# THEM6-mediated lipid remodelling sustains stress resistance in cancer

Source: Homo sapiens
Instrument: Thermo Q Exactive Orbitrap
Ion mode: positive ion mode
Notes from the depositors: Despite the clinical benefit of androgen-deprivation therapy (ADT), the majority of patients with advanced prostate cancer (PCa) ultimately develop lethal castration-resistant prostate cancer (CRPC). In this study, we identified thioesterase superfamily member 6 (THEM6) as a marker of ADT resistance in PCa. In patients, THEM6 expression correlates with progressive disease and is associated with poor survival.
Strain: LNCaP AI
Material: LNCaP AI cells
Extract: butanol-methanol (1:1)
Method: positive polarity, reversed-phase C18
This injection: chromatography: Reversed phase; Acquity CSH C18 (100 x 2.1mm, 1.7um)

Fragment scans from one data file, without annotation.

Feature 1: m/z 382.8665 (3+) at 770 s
142.9480, 8%
164.9301, 68%
244.8960, 7%
262.9067, 18%
266.8781, 44%
284.8888, 100%
346.8462, 4%
364.8544, 6%

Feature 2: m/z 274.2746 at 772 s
91.3660, 2%
274.2741, 100%

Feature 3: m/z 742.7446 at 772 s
60.9704, 6%
119.1048, 6%
120.0887, 7%
142.9482, 7%
308.8597, 7%
426.8339, 9%
448.8102, 9%
510.7642, 28%
528.7780, 100%
546.7872, 67%
662.5223, 8%
733.4213, 7%

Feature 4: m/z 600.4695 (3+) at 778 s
133.0859, 19%
177.1119, 13%
284.8899, 11%
386.8372, 36%
404.8473, 100%
415.2532, 37%
502.8211, 5%
600.4713, 5%

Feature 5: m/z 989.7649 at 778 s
111.1067, 6%
348.1693, 7%
355.3275, 6%
361.3734, 6%
747.2653, 7%
761.5515, 8%
989.7635, 100%

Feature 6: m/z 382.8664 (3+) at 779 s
142.9482, 9%
164.9302, 64%
244.8965, 6%
262.9069, 19%
266.8784, 43%
284.8889, 100%
364.8546, 6%

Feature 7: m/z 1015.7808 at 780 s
81.0026, 4%
206.9824, 5%
458.1407, 5%
1015.7772, 100%

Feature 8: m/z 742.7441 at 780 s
59.0495, 9%
345.8188, 9%
353.0542, 9%
426.8281, 18%
510.7692, 63%
528.7791, 100%
546.7877, 74%
645.3333, 8%

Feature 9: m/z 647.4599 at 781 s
85.8715, 2%
193.0331, 2%
441.2942, 4%
615.6413, 2%
647.4597, 100%

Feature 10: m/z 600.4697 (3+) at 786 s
133.0861, 17%
177.1121, 5%
284.8884, 5%
386.8366, 27%
404.8477, 100%
415.2535, 35%
600.4753, 10%

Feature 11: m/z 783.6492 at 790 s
59.0495, 9%
175.0638, 10%
223.1877, 11%
545.9759, 9%
783.6469, 100%

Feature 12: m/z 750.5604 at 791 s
88.1122, 100%

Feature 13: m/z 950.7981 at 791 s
88.1122, 100%

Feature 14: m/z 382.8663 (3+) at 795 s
142.9481, 9%
164.9301, 68%
244.8962, 7%
262.9068, 19%
266.8781, 44%
284.8889, 100%
346.8447, 4%
364.8560, 5%

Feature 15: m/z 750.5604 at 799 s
88.1122, 100%

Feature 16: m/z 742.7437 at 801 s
56.9581, 7%
59.0495, 6%
86.0927, 9%
97.9602, 9%
101.8738, 7%
196.8853, 8%
376.4540, 8%
438.3381, 9%
510.7675, 54%
528.7787, 100%
546.7834, 71%
692.2002, 9%

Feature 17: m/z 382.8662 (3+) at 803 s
142.9480, 7%
164.9301, 70%
244.8962, 6%
262.9071, 17%
266.8782, 49%
284.8889, 100%
364.8546, 6%

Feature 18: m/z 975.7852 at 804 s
77.9116, 4%
324.0146, 4%
651.4487, 5%
704.4333, 4%
963.8978, 4%
975.7823, 100%

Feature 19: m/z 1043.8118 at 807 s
433.2043, 4%
599.2766, 4%
972.7484, 5%
1043.8101, 100%

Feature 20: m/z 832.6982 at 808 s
112.0252, 13%
166.0864, 100%
168.0442, 11%
206.1182, 24%
269.2770, 15%
407.8837, 14%
479.2027, 16%
771.9069, 14%
786.9690, 18%
832.6891, 44%

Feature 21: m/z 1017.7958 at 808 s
78.0747, 3%
100.0537, 4%
413.4501, 5%
522.4889, 5%
537.7910, 4%
656.8602, 6%
761.5470, 5%
1017.7957, 100%

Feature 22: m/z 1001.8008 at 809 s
87.9042, 4%
97.9808, 4%
312.7269, 4%
356.0781, 4%
674.9961, 4%
736.3110, 4%
1001.8006, 100%

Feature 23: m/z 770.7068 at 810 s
88.1122, 100%

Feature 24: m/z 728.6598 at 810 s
54.6845, 84%
59.0496, 99%
61.3360, 89%
134.3696, 90%
140.5955, 99%
141.1885, 100%
173.9081, 88%
288.6126, 96%

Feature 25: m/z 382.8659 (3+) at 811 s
142.9481, 9%
164.9301, 66%
244.8962, 5%
262.9068, 17%
266.8783, 46%
284.8889, 100%
346.8438, 5%
364.8542, 6%

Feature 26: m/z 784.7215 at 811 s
102.1279, 100%

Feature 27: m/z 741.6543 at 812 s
59.0608, 100%
60.0812, 4%
425.2246, 4%

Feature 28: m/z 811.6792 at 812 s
200.1549, 10%
717.0673, 10%
791.3006, 11%
811.6844, 100%

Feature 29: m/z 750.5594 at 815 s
88.1122, 100%

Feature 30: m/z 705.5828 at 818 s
149.1677, 4%
181.9640, 4%
658.1545, 5%
705.5851, 100%
